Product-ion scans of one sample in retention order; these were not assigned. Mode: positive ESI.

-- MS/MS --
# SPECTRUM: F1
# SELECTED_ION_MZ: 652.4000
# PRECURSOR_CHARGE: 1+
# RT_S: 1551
634.523   100
609.482   7
554.532   10
511.481   27
412.221   67
341.319   9
294.280   5
263.179   4
184.043   9

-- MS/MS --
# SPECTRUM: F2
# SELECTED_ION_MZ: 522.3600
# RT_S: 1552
505.487   7
504.472   100
184.135   39

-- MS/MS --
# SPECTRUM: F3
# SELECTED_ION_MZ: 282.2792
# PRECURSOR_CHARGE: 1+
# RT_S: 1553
265.301   100
264.263   13
247.295   56
212.272   5

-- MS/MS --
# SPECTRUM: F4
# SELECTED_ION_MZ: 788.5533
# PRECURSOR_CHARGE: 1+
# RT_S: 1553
771.690   8
770.660   100
752.621   6
688.598   18
648.590   15
647.642   5
603.658   9
184.075   17

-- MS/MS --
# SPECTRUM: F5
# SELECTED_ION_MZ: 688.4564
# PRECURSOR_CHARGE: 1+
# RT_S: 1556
671.590   23
670.581   28
669.681   8
653.592   9
630.496   4
397.244   5
184.105   100

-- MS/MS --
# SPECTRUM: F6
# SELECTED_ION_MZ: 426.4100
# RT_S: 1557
409.374   70
408.424   100
398.449   4
394.421   7
391.452   13
390.380   11
381.451   10
370.403   12
368.402   16
367.351   55
366.323   10
363.378   4
313.357   8
300.262   6
297.303   5
283.298   5
269.308   9
265.324   6
256.210   5
172.222   5
170.197   6
169.167   4

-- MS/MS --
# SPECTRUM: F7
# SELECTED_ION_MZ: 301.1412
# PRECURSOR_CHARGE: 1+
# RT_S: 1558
273.342   43
264.070   30
258.117   20
256.204   10
252.844   37
245.207   100
244.174   11
243.212   11
241.298   50
231.283   37
220.011   13
217.263   59
205.214   19
203.236   33
191.050   35
177.200   15
175.193   15
171.936   24
171.137   30
156.081   12
149.034   19
140.185   44
137.098   10
132.945   18
119.110   10
111.122   11
93.131   15

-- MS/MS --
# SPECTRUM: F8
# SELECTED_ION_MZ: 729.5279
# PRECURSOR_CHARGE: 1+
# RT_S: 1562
720.697   4
712.671   20
711.615   59
710.771   12
697.517   20
696.513   6
694.616   6
693.639   6
685.664   4
671.539   18
670.581   25
669.548   60
668.525   33
653.619   6
652.642   4
639.422   5
631.643   9
617.622   6
610.536   8
588.625   13
185.067   10
184.072   100

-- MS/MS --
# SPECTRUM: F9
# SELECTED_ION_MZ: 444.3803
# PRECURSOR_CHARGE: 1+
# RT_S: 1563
435.707   4
427.952   6
427.326   52
426.403   100
415.872   5
412.469   7
409.309   14
408.380   7
400.477   7
399.410   28
398.393   6
388.389   8
386.392   8
385.350   6
384.385   13
381.386   20
368.437   6
346.399   4
343.417   5
339.352   5
318.317   9
301.275   5
286.340   5
172.203   7
137.164   6

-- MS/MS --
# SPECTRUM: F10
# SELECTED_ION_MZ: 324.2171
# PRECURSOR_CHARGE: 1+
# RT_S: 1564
307.294   31
306.302   84
305.671   17
304.827   6
296.236   16
292.271   5
289.247   7
280.277   10
279.217   100
268.294   5
266.298   10
264.236   13
240.295   7
239.176   4
236.209   9
226.283   6
225.238   4
151.102   4
109.072   7

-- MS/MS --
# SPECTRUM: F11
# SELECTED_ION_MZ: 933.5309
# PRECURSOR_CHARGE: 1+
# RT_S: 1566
916.740   15
915.676   100
901.808   19
897.644   22
875.704   9
874.646   4
873.704   6
870.873   4
847.676   4
845.597   5
748.762   4
673.601   32
655.588   26
517.539   4

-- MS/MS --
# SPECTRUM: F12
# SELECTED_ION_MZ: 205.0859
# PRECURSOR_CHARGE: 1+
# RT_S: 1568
177.146   7
164.015   9
163.177   10
149.089   100
135.064   60

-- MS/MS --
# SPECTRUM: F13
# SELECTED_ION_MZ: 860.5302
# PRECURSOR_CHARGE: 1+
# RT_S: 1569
843.433   4
842.659   100
828.662   4
824.672   22
801.667   5
773.564   9
762.621   6
719.631   10
718.553   17
675.662   33
660.544   8
657.682   20
646.531   9
184.080   6

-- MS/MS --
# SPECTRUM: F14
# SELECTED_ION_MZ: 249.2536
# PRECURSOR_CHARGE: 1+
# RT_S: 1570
231.211   100
221.265   25
213.251   8
207.189   16
203.214   19
193.237   11
184.930   4
181.192   4
179.194   7
171.169   17
163.170   4
151.139   12
149.085   18
139.167   12
132.099   9
99.123   5

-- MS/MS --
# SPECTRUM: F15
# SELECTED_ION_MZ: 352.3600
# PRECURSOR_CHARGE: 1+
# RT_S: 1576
352.364   100
335.337   69
334.339   88
324.347   15
320.394   4
317.307   6
316.341   9
294.230   11
293.321   10
292.333   6
289.228   7
282.307   86
268.251   91
254.242   96
240.232   93
222.239   5
212.201   69
198.183   45
184.161   53
170.134   30
156.117   22
153.172   7
139.115   7
128.170   6
124.957   13
97.084   18

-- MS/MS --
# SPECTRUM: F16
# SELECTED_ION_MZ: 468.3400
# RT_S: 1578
468.335   100
450.325   84
448.316   4
394.299   18
393.294   4
314.333   73
313.329   18
312.326   26
296.323   98
295.319   33
294.316   53

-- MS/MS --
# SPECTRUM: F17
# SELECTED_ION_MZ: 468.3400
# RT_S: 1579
450.391   100
449.463   55
448.443   6
314.384   19
313.376   17
312.382   9

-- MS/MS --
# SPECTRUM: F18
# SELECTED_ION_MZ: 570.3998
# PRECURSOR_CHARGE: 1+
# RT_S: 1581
553.439   100
552.563   47
535.438   22
534.687   4
525.512   4
517.400   81
512.469   7
510.438   6
507.565   6
473.376   5
437.356   7
401.493   4
377.352   82
371.254   7
311.366   5
271.105   4

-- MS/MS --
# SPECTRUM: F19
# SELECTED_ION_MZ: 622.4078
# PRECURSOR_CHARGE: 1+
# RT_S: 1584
604.502   100
481.477   76
184.056   14

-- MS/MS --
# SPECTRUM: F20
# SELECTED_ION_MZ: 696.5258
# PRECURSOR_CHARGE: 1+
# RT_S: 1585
679.630   10
678.623   14
598.622   4
555.493   4
227.245   100
171.192   45

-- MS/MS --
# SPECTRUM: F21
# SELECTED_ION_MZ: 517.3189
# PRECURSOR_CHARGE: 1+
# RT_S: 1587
500.555   10
499.509   100
485.494   5
482.396   4
481.435   10
473.569   62
471.564   11
461.373   7
459.362   10
457.523   10
441.459   7
404.450   5
397.484   5
391.384   20
387.449   5
377.289   26
350.241   4
251.204   4
187.195   7

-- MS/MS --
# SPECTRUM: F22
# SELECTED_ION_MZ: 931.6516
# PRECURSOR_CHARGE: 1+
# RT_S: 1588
466.329   66
448.318   29
405.666   4
392.291   5
312.326   24
294.315   40
283.014   4
185.077   7
184.073   100
155.010   5

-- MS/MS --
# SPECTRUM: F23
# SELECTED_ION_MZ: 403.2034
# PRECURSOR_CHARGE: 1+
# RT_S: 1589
385.417   11
348.131   4
347.219   100
291.241   5

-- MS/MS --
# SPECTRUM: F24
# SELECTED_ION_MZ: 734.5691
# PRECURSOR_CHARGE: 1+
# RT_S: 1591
717.611   4
716.625   15
702.482   4
185.023   8
184.092   100

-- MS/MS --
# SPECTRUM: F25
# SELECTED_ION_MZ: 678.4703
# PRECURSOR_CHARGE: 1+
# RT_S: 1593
661.605   10
660.561   18
412.208   9
184.064   100

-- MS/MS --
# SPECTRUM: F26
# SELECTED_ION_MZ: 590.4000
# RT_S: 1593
531.251   6
492.404   7
449.362   49
392.292   17
341.306   49
324.121   25
291.233   14
264.063   8
250.085   4
247.204   6
199.096   28
184.073   21
183.102   6
177.112   7
173.081   14
170.118   5
166.086   8
152.107   28
133.086   23
132.138   100
125.058   5
121.065   4
110.060   6
109.101   5
109.065   7
95.049   5

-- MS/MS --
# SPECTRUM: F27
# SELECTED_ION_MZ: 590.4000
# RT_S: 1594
573.493   87
572.520   56
571.555   5
558.418   5
555.522   4
554.753   4
547.447   5
532.520   33
531.493   8
530.444   10
529.374   6
492.521   8
449.432   92
418.452   17
392.451   39
390.391   7
341.356   15
324.203   5
306.211   4
132.079   100

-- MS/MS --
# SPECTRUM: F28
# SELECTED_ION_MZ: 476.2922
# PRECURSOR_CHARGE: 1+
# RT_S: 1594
458.407   28
458.363   17
441.071   17
433.234   37
397.249   41
385.352   20
355.341   50
312.301   17
309.280   23
237.815   14
177.112   16
167.993   23
163.147   17
149.132   14
149.059   18
137.096   21
133.086   100
123.080   15
109.101   28
99.119   12

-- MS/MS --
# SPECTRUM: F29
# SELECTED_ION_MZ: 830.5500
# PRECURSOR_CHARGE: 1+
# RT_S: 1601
812.676   100
794.672   14
771.657   7
689.627   5
184.045   18

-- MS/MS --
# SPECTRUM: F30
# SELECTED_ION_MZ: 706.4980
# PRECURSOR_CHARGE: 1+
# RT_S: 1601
688.557   20
687.753   4
674.598   6
662.587   17
649.105   6
648.491   100
565.516   12
450.268   4
184.067   85

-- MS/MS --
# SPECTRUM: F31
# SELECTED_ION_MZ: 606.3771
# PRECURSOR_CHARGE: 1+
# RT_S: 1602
392.293   30
294.316   13
215.091   100
187.094   8
186.102   9
185.098   31
184.073   11
141.055   25
113.060   17

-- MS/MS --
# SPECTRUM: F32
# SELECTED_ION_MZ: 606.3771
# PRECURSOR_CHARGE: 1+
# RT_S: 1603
588.498   11
392.417   100

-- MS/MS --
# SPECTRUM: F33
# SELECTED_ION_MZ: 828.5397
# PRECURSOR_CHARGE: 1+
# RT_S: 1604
811.379   4
810.667   100
792.676   9
769.628   12
184.087   15

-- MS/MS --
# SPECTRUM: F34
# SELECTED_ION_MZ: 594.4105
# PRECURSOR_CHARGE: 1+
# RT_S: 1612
576.541   15
510.512   100
468.418   4
453.474   19
394.420   4
376.365   5
184.159   69

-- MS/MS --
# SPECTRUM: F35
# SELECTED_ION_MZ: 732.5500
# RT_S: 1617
715.591   8
714.619   33
713.824   6
700.581   5
696.558   4
674.562   8
673.634   7
672.617   5
591.591   9
547.532   4
184.059   100

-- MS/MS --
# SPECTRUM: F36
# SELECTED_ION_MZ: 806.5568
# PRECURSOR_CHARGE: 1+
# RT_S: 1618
788.664   100
774.669   9
772.778   10
770.677   12
747.644   25
746.734   4
708.590   7
680.571   63
676.672   24
665.599   12
650.552   7
623.692   8
621.644   8
184.067   83

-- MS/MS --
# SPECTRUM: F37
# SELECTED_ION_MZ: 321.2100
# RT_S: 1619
321.317   12
321.210   22
320.393   1
320.375   1
320.314   100
320.254   1
320.237   1

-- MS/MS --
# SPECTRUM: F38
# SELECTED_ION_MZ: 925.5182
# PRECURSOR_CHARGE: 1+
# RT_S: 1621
769.089   4
661.418   5
643.404   9
489.242   4
186.079   4
185.077   15
184.073   100

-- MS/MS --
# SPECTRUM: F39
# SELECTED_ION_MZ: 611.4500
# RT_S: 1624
419.997   5
416.037   9
415.038   5
401.985   7
356.071   100
355.070   64
337.274   15
300.063   8
299.062   11
286.009   8
285.010   11
282.051   8
281.052   8
274.969   15
240.095   4
239.095   9
222.085   9
221.084   23
184.073   5
149.045   13

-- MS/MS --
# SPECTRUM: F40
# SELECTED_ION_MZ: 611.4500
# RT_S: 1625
594.552   100
593.754   17
553.545   5
357.140   9
356.080   41
355.085   35

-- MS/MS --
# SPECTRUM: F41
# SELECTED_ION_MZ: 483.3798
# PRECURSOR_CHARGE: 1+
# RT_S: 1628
466.433   26
465.416   100
451.494   4
447.519   5
438.487   5
427.435   6
425.484   10
423.358   10
370.424   4
227.238   8

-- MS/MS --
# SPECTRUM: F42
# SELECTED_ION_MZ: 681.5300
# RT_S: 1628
681.521   12
638.346   6
594.426   100
540.372   24
510.368   28
377.246   6
324.288   5
199.125   5
186.077   5
185.077   6
184.073   34
177.112   17
164.008   8
133.086   42

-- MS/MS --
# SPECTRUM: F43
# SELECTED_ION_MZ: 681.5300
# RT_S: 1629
673.231   43
664.630   5
663.594   29
623.610   5
594.541   100
547.190   4

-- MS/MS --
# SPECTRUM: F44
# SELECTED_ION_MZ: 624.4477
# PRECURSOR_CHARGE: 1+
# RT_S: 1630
615.907   5
612.925   10
607.412   76
606.519   68
579.576   5
566.589   9
565.560   7
564.688   10
561.596   6
548.605   5
483.390   38
439.424   20
431.411   100
384.187   9
310.202   5
184.093   7

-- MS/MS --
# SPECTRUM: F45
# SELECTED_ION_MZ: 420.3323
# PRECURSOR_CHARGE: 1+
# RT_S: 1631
403.367   100
402.420   40
375.374   4
361.366   4
347.316   7
285.273   26

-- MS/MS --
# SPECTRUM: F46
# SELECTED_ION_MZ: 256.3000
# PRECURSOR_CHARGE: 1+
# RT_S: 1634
239.992   4
239.231   100
238.252   72
224.201   6
221.273   73
214.202   13
197.247   9
196.229   25
185.240   6
181.058   6
169.217   7
143.169   8
140.980   5

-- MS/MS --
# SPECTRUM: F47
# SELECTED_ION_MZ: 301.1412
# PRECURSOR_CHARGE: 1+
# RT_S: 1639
291.786   24
284.330   27
282.353   100
273.336   20
259.228   15
257.206   22
255.259   64
245.182   56
241.280   15
231.233   20
227.235   30
218.036   11
217.246   73
216.180   23
205.228   16
203.261   32
199.246   16
189.233   22
179.220   13
175.051   42
172.163   12
171.053   92
163.879   10
157.005   10
149.154   15
127.069   12
124.112   13
109.151   15

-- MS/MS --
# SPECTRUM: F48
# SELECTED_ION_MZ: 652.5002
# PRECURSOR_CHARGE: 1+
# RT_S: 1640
635.578   19
634.560   18
607.620   7
594.541   12
511.604   11
227.990   4
227.211   100
171.144   53

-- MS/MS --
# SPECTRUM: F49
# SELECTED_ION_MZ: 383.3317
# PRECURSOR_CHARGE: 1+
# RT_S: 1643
365.392   100
347.422   5
339.365   4
327.305   18
325.364   6
323.376   11
301.373   6
299.343   5
285.327   5
281.338   15
273.301   5
257.265   9
161.187   5

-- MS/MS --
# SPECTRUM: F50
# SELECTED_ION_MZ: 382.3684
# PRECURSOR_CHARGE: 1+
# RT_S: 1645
365.430   59
364.428   100
350.379   18
337.372   7
336.409   9
327.289   4
326.384   6
324.396   8
323.363   10
322.326   17

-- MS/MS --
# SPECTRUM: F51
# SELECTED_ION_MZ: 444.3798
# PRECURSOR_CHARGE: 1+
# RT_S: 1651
428.035   9
427.274   91
426.363   100
412.431   7
409.266   20
408.376   10
399.264   21
388.137   62
386.331   19
385.333   15
384.285   21
381.215   15
370.411   14
369.257   8
368.050   7
343.313   7
341.294   9
327.251   7
325.381   19
318.177   9
312.278   7
310.382   11
296.304   8
286.332   9
257.309   8
230.112   7
224.146   22
223.101   21

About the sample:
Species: Mus musculus; MERS coronavirus
Mass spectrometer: LTQ Orbitrap Velos
Dose: 5x10^4 pfu
Material: lung
Method: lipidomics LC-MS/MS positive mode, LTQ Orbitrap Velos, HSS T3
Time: day 2
Strain: C57BL/6J-hDPP4
Treatment: icMERS-CoV MA1 infection, 5x10^4 pfu
Title: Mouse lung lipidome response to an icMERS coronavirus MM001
